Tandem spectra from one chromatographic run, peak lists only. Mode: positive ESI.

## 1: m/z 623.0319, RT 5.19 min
289.9323 49
331.9444 74
351.9520 63
393.9644 153
413.9717 95
415.9675 95
455.9831 130
457.9795 46
475.9911 156
477.9863 261
478.9849 37
540.0045 741
541.0081 79
558.0160 242
623.0321 999

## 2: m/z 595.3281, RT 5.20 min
421.2321 39
422.2378 17
460.2213 15
461.2315 17
476.2574 13
479.2431 21
505.2196 16
522.2962 62
523.3008 19
533.2525 137
534.2577 53
549.2481 22
566.2844 13
567.2955 53
568.2982 19
593.2761 510
593.4125 14
595.3268 999

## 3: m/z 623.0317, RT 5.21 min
287.9374 39
289.9316 52
331.9448 95
351.9532 73
393.9638 177
395.9594 37
413.9715 111
415.9680 104
455.9831 152
457.9799 49
475.9898 193
477.9856 327
540.0040 829
541.0079 88
558.0146 260
559.0178 34
621.3061 40
623.0319 999

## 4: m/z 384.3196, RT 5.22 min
79.0221 25
81.0381 37
95.0566 41
103.0257 35
105.0420 999
106.0453 104
109.0740 34
122.0710 155
148.0526 80
190.1042 40
204.1208 27
218.1371 25
384.3198 68

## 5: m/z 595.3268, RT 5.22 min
133.0768 17
421.2328 46
422.2422 16
461.2323 16
479.2383 16
494.2622 13
505.2187 15
522.3004 55
523.2960 20
533.2534 130
534.2573 55
549.2485 24
550.2495 14
566.2874 13
567.2948 60
568.3014 16
593.2754 611
595.3266 999

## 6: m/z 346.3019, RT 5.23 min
79.0208 29
81.0379 40
95.0552 69
103.0278 62
105.0422 999
106.0451 131
119.0536 43
121.0766 55
122.0696 165
123.0911 43
143.0599 32
145.0768 66
147.0581 51
157.0816 39
171.0978 29
209.1202 32
242.2310 55
346.3036 190

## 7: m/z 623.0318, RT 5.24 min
269.9242 41
289.9329 58
331.9449 108
351.9516 78
353.9470 42
373.9567 39
393.9638 188
413.9715 125
415.9676 122
455.9832 168
457.9791 61
475.9897 187
477.9859 317
478.9832 42
540.0043 839
541.0071 93
558.0156 257
623.0319 999

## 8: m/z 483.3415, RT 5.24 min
121.0752 7
123.0166 6
144.0592 5
424.3192 13
481.2430 7
481.3171 10
481.3586 10
483.3409 999

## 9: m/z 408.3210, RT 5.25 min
81.0378 93
91.0243 74
93.0404 91
95.0566 119
105.0423 999
106.0463 71
107.0577 151
119.0589 72
121.0748 85
122.0703 124
133.0776 139
147.0932 59
148.0535 60
159.0928 77
161.1120 73
185.1141 70
405.4169 235
406.4140 96

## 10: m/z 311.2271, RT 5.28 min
81.0378 95
93.0396 83
95.0562 108
97.0360 60
105.0415 150
107.0578 104
109.0733 84
119.0588 117
121.0746 105
131.0603 78
133.0772 85
135.0936 88
145.0782 135
157.0785 120
159.0969 79
173.1118 77
242.2333 999
243.2369 153

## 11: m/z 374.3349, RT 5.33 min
79.0227 355
81.0383 327
88.0815 386
91.0248 374
93.0398 563
95.0553 297
105.0413 999
107.0580 367
119.0597 534
121.0759 402
131.0611 333
133.0768 458
135.0932 239
147.0942 353
156.1161 351
161.1099 312
170.1331 342
245.2110 285

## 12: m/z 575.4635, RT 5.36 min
105.0423 8
275.1876 6
533.2469 5
561.2842 18
573.4475 191
575.4634 999

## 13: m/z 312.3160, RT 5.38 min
88.0449 31
102.0631 43
116.0808 21
242.2330 170
243.2361 32
256.2503 812
257.2529 118
312.3160 999

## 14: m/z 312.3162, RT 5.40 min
88.0452 59
102.0625 62
116.0807 29
130.0976 19
242.2328 90
256.2502 894
257.2540 144
312.3160 999

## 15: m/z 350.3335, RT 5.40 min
81.0379 224
83.0551 143
88.0811 376
95.0559 461
105.0414 226
109.0746 336
142.1001 231
154.0104 179
156.1158 412
161.1132 137
170.1333 433
184.1507 361
198.1677 340
212.1817 159
240.2173 182
288.1674 443
306.1766 999
350.3339 619

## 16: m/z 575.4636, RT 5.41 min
573.4479 880
575.4634 999

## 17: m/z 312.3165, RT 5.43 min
88.0456 37
102.0634 50
116.0806 24
158.1328 23
256.2500 999
257.2537 164
312.3161 857

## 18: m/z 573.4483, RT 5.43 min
105.0416 5
549.2880 9
571.3972 9
573.4476 999

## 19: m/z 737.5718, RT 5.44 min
652.4028 5
684.4283 10
737.5706 999

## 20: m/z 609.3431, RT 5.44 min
421.2350 37
422.2366 12
476.2497 17
493.2607 16
507.2745 13
522.2958 51
523.2988 15
533.2511 20
534.2557 12
535.2715 16
577.2786 46
578.2810 19
580.3027 12
581.3107 86
582.3134 41
607.2917 121
607.4107 13
609.3437 999

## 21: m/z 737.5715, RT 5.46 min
734.5293 5
735.4724 5
737.5705 999

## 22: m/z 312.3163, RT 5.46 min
88.0451 43
102.0632 48
116.0813 23
144.1154 21
256.2499 999
257.2532 161
312.3161 899

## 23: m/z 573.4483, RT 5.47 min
191.0846 6
549.2824 20
571.3905 11
573.4477 999

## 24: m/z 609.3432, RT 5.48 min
421.2334 42
422.2408 16
476.2527 12
479.2411 8
493.2560 12
507.2739 12
508.2766 9
522.2971 62
523.3000 17
535.3027 12
577.2800 14
578.2826 6
580.3064 10
581.3113 96
582.3141 39
583.3125 8
607.2891 36
609.3430 999

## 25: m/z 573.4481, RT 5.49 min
475.2108 5
521.2506 7
521.2891 7
531.2341 7
549.2851 41
550.2908 10
571.3927 9
571.4329 5
573.4477 999

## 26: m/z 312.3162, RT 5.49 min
88.0456 63
95.0553 30
102.0642 90
103.0654 21
116.0800 24
142.0992 21
200.1836 20
237.0900 24
256.2496 999
257.2541 140
268.2903 51
310.3015 48
312.3156 999

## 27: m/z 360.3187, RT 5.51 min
103.0259 35
105.0418 999
106.0454 85
122.0706 171
256.2505 45
360.3181 261

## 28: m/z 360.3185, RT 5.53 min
103.0259 32
105.0419 999
106.0454 84
122.0707 158
256.2503 47
360.3181 258

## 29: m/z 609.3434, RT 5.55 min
421.2356 37
422.2382 12
460.2220 15
461.2303 16
476.2514 12
493.2601 11
522.2980 47
523.3001 18
535.3026 11
547.2693 113
548.2716 41
549.2729 11
580.3015 11
581.3131 80
582.3143 36
607.2909 522
609.3431 999

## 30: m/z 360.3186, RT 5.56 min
103.0257 31
105.0418 999
106.0452 87
122.0707 151
256.2500 49
360.3181 199

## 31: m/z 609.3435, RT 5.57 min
460.2213 23
461.2290 29
522.2961 21
547.2684 227
548.2726 91
581.3112 48
607.2908 999
609.3423 473

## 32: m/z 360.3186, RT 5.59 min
103.0259 30
105.0418 999
106.0453 81
122.0706 186
256.2499 50
360.3183 306

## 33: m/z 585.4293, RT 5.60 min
105.0413 414
107.0576 534
119.0588 999
121.0751 560
133.0769 759
135.0934 545
145.0786 936
147.0940 559
157.0795 730
159.0951 897
171.0964 456
173.1136 466
175.1284 890
183.0975 387
185.1143 443
197.1137 492
209.1147 379
211.1310 438

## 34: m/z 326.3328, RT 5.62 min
88.0452 30
102.0628 29
116.0801 17
158.1323 17
256.2501 657
257.2538 120
326.3323 999

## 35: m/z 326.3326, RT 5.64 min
88.0453 30
102.0630 32
116.0807 14
158.1324 18
256.2501 640
257.2536 114
326.3324 999

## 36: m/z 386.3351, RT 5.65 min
103.0263 25
105.0419 999
106.0452 93
122.0708 225
148.0532 43
190.1042 21
204.1212 29
326.3343 20
386.3351 337

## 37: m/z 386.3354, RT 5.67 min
79.0229 21
103.0267 21
105.0419 999
106.0454 99
122.0706 227
123.0734 23
148.0527 48
190.1046 25
204.1208 26
326.3310 40
386.3348 268

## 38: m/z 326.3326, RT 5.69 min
88.0452 43
102.0630 36
116.0807 23
144.1151 14
158.1321 20
172.1490 13
256.2503 659
257.2535 115
326.3326 999

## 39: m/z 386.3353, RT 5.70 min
83.0539 24
103.0261 33
105.0419 999
106.0456 103
122.0707 225
148.0528 46
204.1205 27
326.3339 20
386.3348 333

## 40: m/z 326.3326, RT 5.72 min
88.0453 35
102.0630 38
116.0807 16
158.1327 17
256.2501 659
257.2536 116
326.3324 999

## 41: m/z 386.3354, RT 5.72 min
79.0223 23
103.0261 31
105.0419 999
106.0455 85
122.0707 197
148.0529 38
204.1216 21
326.3335 34
386.3356 300

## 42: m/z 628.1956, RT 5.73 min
73.0133 96
223.0479 490
224.0488 95
225.0280 222
266.9878 94
281.0407 98
284.9979 367
285.9996 96
299.0512 465
300.0529 135
341.0099 89
355.0614 999
356.0626 389
357.0603 201
359.0214 258
360.0215 88
371.0945 238
429.0834 83

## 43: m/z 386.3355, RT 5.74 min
79.0232 26
93.0392 20
95.0555 27
103.0271 30
105.0418 999
106.0454 82
122.0711 168
148.0538 38
204.1208 21
225.0263 24
326.3319 62
386.3351 225

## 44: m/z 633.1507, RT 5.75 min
223.0476 84
224.0496 42
225.0440 49
226.0276 25
285.0009 44
285.9989 32
286.9962 46
299.0501 55
300.0520 33
301.0485 67
355.0618 90
356.0608 66
357.0601 157
358.0608 47
361.0191 42
373.0906 35
431.0825 33
633.1497 999

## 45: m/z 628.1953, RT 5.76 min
73.0141 92
149.0224 75
223.0473 492
224.0493 119
225.0275 255
266.9857 153
281.0388 133
284.9987 399
285.9998 86
299.0505 478
300.0527 129
355.0616 999
356.0628 388
357.0606 211
359.0211 287
360.0213 84
371.0945 180
429.0831 86

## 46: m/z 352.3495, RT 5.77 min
69.0359 38
71.0524 50
83.0540 50
88.0816 162
97.0727 51
114.0641 36
121.0753 36
135.0928 38
142.1009 40
156.1170 108
170.1331 170
184.1502 118
198.1670 86
212.1838 61
226.2013 43
282.2666 64
296.2843 36
352.3494 999

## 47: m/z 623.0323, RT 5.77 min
331.9447 33
393.9651 66
413.9712 48
415.9665 44
455.9834 63
461.2288 26
475.9910 78
477.9854 123
540.0047 349
541.0064 43
547.2692 58
549.2819 27
558.0161 115
561.2852 213
562.2875 83
593.2787 26
621.3063 999
623.0311 419

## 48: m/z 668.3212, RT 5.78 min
503.2422 999
504.2462 375
549.2848 209
550.2879 114
566.2882 324
567.2913 129
575.2671 150
580.3046 458
581.3077 168
593.2767 164
596.3365 132
623.3212 136
624.3345 281
625.3370 130
640.3280 389
641.3328 202
649.3004 261
668.3224 791

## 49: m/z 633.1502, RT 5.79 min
357.0608 182
359.2108 210
361.2255 129
503.2404 768
504.2441 206
535.3169 153
546.3608 292
587.7811 180
588.2794 123
590.3502 312
591.3527 196
606.3444 503
607.3505 192
630.2830 150
630.4448 180
631.4183 166
631.4937 126
633.1505 999

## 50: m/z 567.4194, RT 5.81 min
105.0425 354
107.0575 485
109.0733 503
119.0593 747
121.0748 599
131.0606 352
133.0769 957
135.0932 602
145.0785 999
147.0936 812
157.0793 823
159.0952 608
161.1115 428
171.0956 522
173.1129 526
175.1275 444
185.1126 441
483.4156 553

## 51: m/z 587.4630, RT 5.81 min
109.0736 12
119.0590 38
121.0756 21
131.0619 13
133.0778 20
135.0923 20
145.0777 41
147.0937 18
157.0808 19
159.0949 32
171.0970 18
173.1130 19
175.1279 23
185.1130 18
187.1272 16
211.1331 13
265.1290 14
587.4640 999

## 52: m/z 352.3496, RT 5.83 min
71.0518 58
88.0818 118
97.0724 45
109.0743 26
114.0650 36
121.0752 32
135.0929 27
142.0994 50
156.1161 108
170.1340 128
184.1507 127
198.1681 76
212.1840 59
226.2016 34
240.2198 35
254.2333 31
282.2667 57
352.3492 999

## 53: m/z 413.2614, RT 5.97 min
93.0387 55
95.0556 44
98.0301 42
105.0426 178
107.0555 45
119.0591 100
133.0778 68
143.0660 37
144.0574 54
159.0945 57
170.9845 69
171.9866 46
188.9978 257
199.1309 53
301.1308 707
302.1332 48
395.3592 54
413.2606 999

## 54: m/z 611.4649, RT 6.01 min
105.0419 5
355.0626 6
493.3766 6
549.2818 6
577.2819 13
608.2964 11
608.3976 6
608.4772 8
609.3076 25
609.4191 18
609.5228 6
611.4640 999

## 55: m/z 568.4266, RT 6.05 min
119.0592 392
133.0768 390
145.0779 555
157.0799 318
159.0954 395
171.0961 255
173.1119 343
175.1277 313
185.1133 250
197.1142 281
223.0482 376
237.0648 999
281.0384 275
284.9981 280
299.0509 652
355.0623 523
476.3593 238
565.3058 591

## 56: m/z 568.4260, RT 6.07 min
119.0589 141
133.0768 127
135.0929 80
145.0782 217
157.0799 148
159.0954 114
171.0961 115
173.1128 101
175.1287 119
183.0975 77
185.1136 89
197.1141 106
209.1153 109
476.3621 83
537.2762 76
537.3087 79
565.3067 999
566.3099 216

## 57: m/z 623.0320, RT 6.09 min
289.9319 52
331.9446 78
351.9516 65
353.9476 38
393.9651 178
413.9710 103
415.9659 107
455.9828 148
457.9789 56
475.9899 170
477.9861 306
540.0042 836
541.0062 89
558.0148 254
561.2850 192
562.2876 72
621.3073 352
623.0312 999

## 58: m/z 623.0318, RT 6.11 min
289.9322 60
331.9453 84
351.9524 75
353.9482 39
393.9647 174
413.9729 97
415.9671 118
455.9837 148
457.9790 58
475.9902 158
477.9866 314
540.0042 805
541.0069 112
558.0155 281
561.2856 117
562.2870 54
621.3073 271
623.0321 999

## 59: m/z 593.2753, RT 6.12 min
421.2346 31
452.2189 29
475.2465 24
488.2195 23
492.2160 30
503.2417 858
504.2452 348
505.2437 59
521.2895 45
522.2876 20
533.2535 20
549.2848 391
550.2883 138
551.2910 27
565.2789 57
566.2810 28
591.4255 35
593.2757 999

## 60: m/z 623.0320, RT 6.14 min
289.9317 45
331.9452 78
351.9505 62
353.9474 36
393.9638 173
413.9709 114
415.9672 108
455.9832 154
457.9789 49
475.9903 159
477.9858 298
478.9854 40
540.0044 824
541.0065 90
558.0154 258
561.2836 59
621.3074 168
623.0316 999

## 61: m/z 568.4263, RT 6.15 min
119.0592 21
145.0781 23
436.2520 27
437.2554 44
449.2204 37
463.2374 21
536.2695 34
537.2788 79
537.3086 103
564.3044 38
565.3068 999
566.3099 270

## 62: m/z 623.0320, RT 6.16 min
289.9320 42
331.9437 86
351.9510 60
353.9477 36
393.9645 157
395.9602 41
413.9712 103
415.9661 109
455.9844 145
457.9781 46
475.9905 169
477.9851 300
540.0041 765
541.0073 84
558.0153 274
561.2857 39
621.3079 118
623.0317 999

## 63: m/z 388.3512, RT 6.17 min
103.0266 22
105.0419 999
106.0450 82
122.0707 251
123.0743 23
284.2837 49
388.3508 384

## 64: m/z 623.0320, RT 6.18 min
289.9326 66
331.9446 99
351.9521 63
373.9577 38
393.9641 204
395.9603 40
413.9719 113
415.9673 115
455.9826 160
457.9792 55
475.9906 201
477.9863 333
540.0038 842
541.0062 109
558.0154 278
561.2867 45
621.3074 102
623.0314 999

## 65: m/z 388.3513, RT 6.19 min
105.0417 999
106.0456 100
122.0706 274
284.2827 56
386.2590 22
388.3510 455

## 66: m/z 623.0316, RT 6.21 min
289.9329 53
291.9284 46
331.9445 95
351.9520 73
353.9473 44
373.9585 39
393.9651 185
413.9718 118
415.9676 132
455.9842 165
457.9805 60
475.9901 194
477.9865 324
540.0046 871
541.0068 95
558.0155 289
621.3086 78
623.0317 999

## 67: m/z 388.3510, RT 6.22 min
103.0265 32
105.0419 999
106.0455 121
122.0706 291
123.0735 28
284.2833 62
388.3510 424

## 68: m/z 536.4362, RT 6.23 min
105.0418 524
119.0590 795
121.0753 587
133.0770 581
145.0777 616
147.0938 455
157.0787 645
159.0952 472
161.1107 536
171.0965 707
173.1123 438
175.1278 569
177.1443 708
183.0978 436
185.1139 457
187.1288 447
197.1139 548
444.3709 999

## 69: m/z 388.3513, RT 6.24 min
79.0213 21
103.0262 38
105.0418 999
106.0457 76
122.0711 204
123.0746 23
284.2846 29
388.3505 282

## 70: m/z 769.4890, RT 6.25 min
165.1072 21
212.1272 20
313.2655 130
491.2579 224
492.2586 60
519.2913 121
520.2956 46
535.2695 19
553.3094 33
589.4799 36
766.5056 27
766.5491 34
766.6132 18
767.4312 24
767.4661 32
767.5359 34
767.6045 23
769.4884 999

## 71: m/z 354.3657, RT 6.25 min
88.0459 21
102.0624 29
284.2838 437
285.2863 76
286.2915 11
354.3657 999

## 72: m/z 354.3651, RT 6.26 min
88.0447 24
102.0635 22
158.1314 20
284.2830 523
285.2870 89
286.2923 11
354.3650 999

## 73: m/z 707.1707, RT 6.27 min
223.0480 87
225.0283 37
225.0429 44
285.0016 59
286.9954 46
299.0527 79
300.0517 41
301.0472 74
355.0615 135
356.0628 121
357.0605 172
358.0603 60
359.0203 49
360.0213 44
361.0197 80
431.0807 44
705.4877 35
707.1692 999

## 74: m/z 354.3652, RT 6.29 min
88.0451 26
102.0633 26
158.1324 14
284.2831 547
285.2864 108
286.2899 13
354.3651 999

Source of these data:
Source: Lyngbya sp.
Mass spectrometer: impact HD
Study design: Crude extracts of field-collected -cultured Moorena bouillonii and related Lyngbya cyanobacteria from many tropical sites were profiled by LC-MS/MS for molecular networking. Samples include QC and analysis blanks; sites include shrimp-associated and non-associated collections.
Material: cyanobacterial biomass
Latitude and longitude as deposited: 5.89 N, 162.10 W
Setting: Palmyra Atoll
Extract: dichloromethane-methanol (2:1)
Dataset: Moorena bouillonii extracts
Keywords: Cyanobacterium, Moorena bouillonii
Accession: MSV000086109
